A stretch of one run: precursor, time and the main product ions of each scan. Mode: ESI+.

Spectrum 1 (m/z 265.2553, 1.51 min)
(105.0357 18%); (107.0697 15%); (113.0937 15%); (137.1355 17%); (139.1507 15%); (140.1331 17%); (162.8550 17%); (184.0123 15%); (191.1300 16%); (203.1822 15%); (215.1243 15%); (225.0668 19%); (227.0505 21%); (229.0660 14%); (241.9674 14%); (247.2459 34%); (263.1440 16%); (265.2557 100%)

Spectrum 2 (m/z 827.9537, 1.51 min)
(293.2117 22%); (363.1857 14%); (379.9120 12%); (467.0747 14%); (468.8173 13%); (515.0687 11%); (547.9710 13%); (548.1805 10%); (553.7457 11%); (561.0901 12%); (585.0581 9%); (659.1677 12%); (683.8919 9%); (724.2249 13%); (779.3018 14%); (788.3619 9%); (825.9669 100%); (827.9598 59%)

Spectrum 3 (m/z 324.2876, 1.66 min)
(97.0677 15%); (108.0908 13%); (135.1189 22%); (139.1248 12%); (141.9590 13%); (163.1572 12%); (191.1767 13%); (197.9123 12%); (213.9153 12%); (247.0836 15%); (249.8772 14%); (265.0186 15%); (265.2549 30%); (275.8832 13%); (283.2656 100%); (284.2702 24%); (302.1407 12%); (322.0573 13%)

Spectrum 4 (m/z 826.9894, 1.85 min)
(280.1026 81%); (320.2224 80%); (442.6761 80%); (470.1575 75%); (496.4656 100%); (532.0345 74%); (543.3109 71%); (581.9446 81%); (605.9870 74%); (644.6537 68%); (650.2867 78%); (676.3859 84%); (717.7518 67%); (754.2042 72%); (786.4586 78%); (793.0319 74%); (797.9181 74%); (813.3302 99%)

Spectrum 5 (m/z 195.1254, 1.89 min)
(118.0758 18%); (129.9806 13%); (133.0885 30%); (151.0973 14%); (153.1284 13%); (154.9698 16%); (155.1063 14%); (161.1361 18%); (161.1891 16%); (169.0451 14%); (174.9979 19%); (175.1031 18%); (175.1505 14%); (177.0086 14%); (177.1091 14%); (193.0859 13%); (193.1605 14%); (195.1243 100%)

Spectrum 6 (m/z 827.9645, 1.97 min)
(235.2451 20%); (341.1584 16%); (481.1714 17%); (489.2548 20%); (503.0775 17%); (503.5996 19%); (586.3095 17%); (613.0729 15%); (625.2976 16%); (633.3309 18%); (641.8740 16%); (644.8102 16%); (677.7055 15%); (755.3626 18%); (773.7424 17%); (795.7563 18%); (825.9692 100%); (827.9660 21%)

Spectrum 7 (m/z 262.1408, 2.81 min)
(109.9911 70%); (152.0915 79%); (160.0320 84%); (161.8994 84%); (180.0114 76%); (197.0457 75%); (203.9568 70%); (205.0405 100%); (209.0903 92%); (216.0645 76%); (221.0041 82%); (236.1030 100%); (239.0338 84%); (239.9017 79%); (241.8775 72%); (259.2350 82%); (259.9207 82%); (262.1394 79%)

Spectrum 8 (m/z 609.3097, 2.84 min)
(125.0953 11%); (326.1255 10%); (327.2327 11%); (341.0958 11%); (360.1367 11%); (379.3575 10%); (441.2918 10%); (473.0036 9%); (478.4742 10%); (502.5822 11%); (522.5616 10%); (548.1568 11%); (550.6557 12%); (574.1209 9%); (589.4584 11%); (589.5791 14%); (606.3637 14%); (609.3083 100%)

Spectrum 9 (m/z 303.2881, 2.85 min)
(107.0881 68%); (124.9729 99%); (161.0703 74%); (169.0605 72%); (193.0208 75%); (194.9378 84%); (197.0540 95%); (226.0893 79%); (227.0353 79%); (248.0881 93%); (249.1826 97%); (250.1097 70%); (252.1301 70%); (253.0468 83%); (283.0729 100%); (297.0967 72%); (301.1136 97%); (301.1275 72%)

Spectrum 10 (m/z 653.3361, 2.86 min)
(183.1471 16%); (217.0714 16%); (219.0569 19%); (225.0706 16%); (244.1347 17%); (294.2102 17%); (306.8537 16%); (328.0716 16%); (339.2155 20%); (353.1427 18%); (369.1713 29%); (508.5571 18%); (509.3289 16%); (516.5499 18%); (553.5065 17%); (605.4628 17%); (636.8544 18%); (653.3397 100%)

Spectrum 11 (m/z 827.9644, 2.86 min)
(250.0971 16%); (370.9324 14%); (524.3272 16%); (527.7167 17%); (542.7636 14%); (545.9052 16%); (546.6212 14%); (645.5778 19%); (665.7969 17%); (676.4216 16%); (695.9544 18%); (715.6108 14%); (735.3846 18%); (738.6406 16%); (760.3395 17%); (825.1483 16%); (825.9695 100%); (827.9744 27%)

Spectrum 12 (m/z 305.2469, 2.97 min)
(91.9556 87%); (109.0004 86%); (133.0667 81%); (195.0489 100%); (201.0443 86%); (202.9553 74%); (212.8517 86%); (225.8919 87%); (229.0778 83%); (235.1168 81%); (243.1102 74%); (245.0420 84%); (245.0647 72%); (251.1299 68%); (263.0147 68%); (263.0566 99%); (303.1432 80%); (303.2443 90%)

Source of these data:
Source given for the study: Homo sapiens
Acquired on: maXis
Preparation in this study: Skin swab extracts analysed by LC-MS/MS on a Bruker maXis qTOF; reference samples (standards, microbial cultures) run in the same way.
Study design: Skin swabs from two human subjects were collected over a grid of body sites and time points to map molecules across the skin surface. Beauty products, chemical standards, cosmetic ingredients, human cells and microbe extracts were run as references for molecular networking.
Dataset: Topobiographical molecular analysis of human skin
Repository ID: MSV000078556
